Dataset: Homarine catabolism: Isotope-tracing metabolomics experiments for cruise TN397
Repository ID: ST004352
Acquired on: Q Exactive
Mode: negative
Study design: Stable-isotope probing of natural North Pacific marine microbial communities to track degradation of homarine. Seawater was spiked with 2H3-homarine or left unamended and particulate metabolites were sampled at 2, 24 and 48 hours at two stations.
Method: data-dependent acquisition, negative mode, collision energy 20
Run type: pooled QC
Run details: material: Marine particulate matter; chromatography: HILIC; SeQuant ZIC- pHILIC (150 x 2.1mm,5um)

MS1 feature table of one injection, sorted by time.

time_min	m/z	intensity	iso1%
0.03	85.9998	1.4e5	-
0.04	109.0284	1.6e5	-
0.06	228.0699	3.2e5	-
0.06	121.0286	2.5e5	-
0.07	101.0233	5.6e5	-
0.07	128.0344	4.7e5	-
0.07	85.0396	4.7e5	-
0.07	115.0390	4.2e5	-
0.07	112.0393	4.1e5	-
0.07	125.0234	2.4e5	-
0.07	99.0077	2.4e5	-
0.07	89.0233	2.2e5	-
0.07	113.0234	1.8e5	-
0.07	129.0548	1.6e5	-
0.07	143.0454	1.5e5	-
0.07	129.0184	1.4e5	-
0.07	167.0455	1.3e5	-
0.07	127.0391	1.2e5	-
0.07	143.9147	1.2e5	-
0.07	151.0616	1.2e5	-
0.07	112.0141	1.1e5	-
0.07	108.0444	1.1e5	-
0.08	76.0028	6.7e5	-
0.08	119.0241	6.4e5	-
0.08	124.0506	6.0e5	-
0.08	83.9930	5.5e5	-
0.08	84.0080	5.4e5	-
0.08	138.0300	5.3e5	-
0.08	135.9442	5.3e5	-
0.08	123.0190	5.2e5	-
0.08	111.0553	5.1e5	-
0.08	152.0457	5.1e5	-
0.08	112.9982	4.9e5	-
0.08	140.0456	4.8e5	-
0.08	110.0237	4.6e5	-
0.08	96.0556	4.5e5	-
0.08	139.0504	4.3e5	-
0.08	164.0458	4.3e5	-
0.08	87.0189	4.2e5	-
0.08	164.9387	4.2e5	-
0.08	120.0193	3.9e5	-
0.08	84.0192	3.9e5	-
0.08	150.0301	3.9e5	-
0.08	130.0401	3.8e5	-
0.08	134.9599	3.6e5	-
0.08	101.0345	3.5e5	-
0.08	129.0297	3.4e5	-
0.08	127.0503	3.4e5	-
0.08	190.9183	3.4e5	-
0.08	67.0289	3.4e5	-
0.08	97.0032	3.3e5	-
0.08	115.0139	3.2e5	-
0.08	141.0297	3.2e5	-
0.08	161.0462	3.0e5	-
0.08	166.0615	2.9e5	-
0.08	126.0299	2.8e5	-
0.08	112.0030	2.8e5	-
0.08	102.0186	2.8e5	-
0.08	127.0140	2.3e5	-
0.08	135.0191	2.3e5	-
0.08	102.9876	2.3e5	-
0.08	95.9791	2.2e5	-
0.08	99.9880	2.2e5	-
0.08	154.0614	2.1e5	-
0.08	178.0616	2.1e5	-
0.08	155.0455	2.0e5	-
0.08	153.0298	2.0e5	-
0.08	126.0187	2.0e5	-
0.08	176.0460	2.0e5	-
0.08	151.0505	2.0e5	-
0.08	99.0553	1.9e5	-
0.08	116.0343	1.9e5	-
0.08	137.0459	1.8e5	-
0.08	179.0568	1.8e5	-
0.08	193.0727	1.7e5	-
0.08	139.0140	1.7e5	-
0.08	168.0408	1.6e5	-
0.08	92.9588	1.6e5	-
0.08	162.0302	1.6e5	-
0.08	103.9829	1.5e5	-
0.08	191.0570	1.5e5	-
0.08	156.0407	1.3e5	-
0.08	177.0412	1.3e5	-
0.08	182.0566	1.2e5	-
0.08	115.0503	1.2e5	-
0.08	170.0566	1.1e5	-
0.08	180.0409	1.1e5	-
0.08	128.0455	1.1e5	-
0.08	190.0618	1.1e5	-
0.09	94.9919	6.6e5	-
0.09	163.0618	5.0e5	8
0.09	175.0619	3.9e5	-
0.09	162.0666	3.1e5	-
0.09	116.0244	3.1e5	-
0.09	146.0352	2.9e5	-
0.09	160.0509	2.5e5	-
0.09	138.0664	2.4e5	-
0.09	187.0620	2.2e5	-
0.09	147.0301	1.3e5	-
0.09	188.0573	1.2e5	-
